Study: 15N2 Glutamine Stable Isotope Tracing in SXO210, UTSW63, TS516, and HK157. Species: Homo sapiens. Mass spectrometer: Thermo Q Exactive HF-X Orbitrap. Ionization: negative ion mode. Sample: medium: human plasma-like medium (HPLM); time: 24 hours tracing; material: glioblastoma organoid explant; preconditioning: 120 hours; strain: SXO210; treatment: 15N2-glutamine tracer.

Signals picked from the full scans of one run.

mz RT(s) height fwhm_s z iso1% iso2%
155.038 829 6.3e4 22 - - -
112.999 831 3.1e5 135 - - -
121.033 831 1.7e5 5 - - -
166.026 831 1.5e5 12 - - -
165.037 832 2.2e5 8 - - -
225.209 832 1.8e5 30 - - -
225.004 832 1.1e5 12 - - -
178.973 832 1.0e5 14 - - -
121.040 832 5.8e4 17 - - -
166.054 833 7.0e5 34 - - -
232.925 833 5.6e5 64 - - -
96.960 833 2.1e5 37 - - -
121.026 833 1.9e5 18 - - -
339.200 833 1.6e5 16 - - -
310.902 833 1.1e5 18 - - -
353.028 833 1.0e5 77 - - -
326.188 833 7.9e4 34 - - -
297.244 833 6.2e4 13 - - -
121.005 834 3.6e5 12 - - -
165.007 834 2.0e5 13 - - -
180.018 834 1.6e5 52 - - -
170.997 834 9.2e4 118 - - -
261.073 834 7.0e4 24 - - -
154.966 834 6.7e4 44 - - -
131.071 834 6.1e4 21 - - -
102.056 834 5.8e4 51 - - -
389.892 834 5.6e4 7 - - -
173.082 834 5.5e4 52 - - -
165.016 835 1.1e6 24 - - -
117.019 835 2.4e5 42 - - -
140.986 835 7.3e4 15 - - -
572.844 835 7.0e4 74 - - -
156.944 835 6.0e4 15 - - -
212.971 835 5.5e4 8 - - -
84.009 835 5.5e4 15 - - -
222.028 836 1.6e5 46 - - -
137.996 836 1.1e5 18 - - -
139.007 836 8.0e4 55 - - -
292.959 839 2.8e5 82 - - -
165.030 839 1.8e5 36 - - -
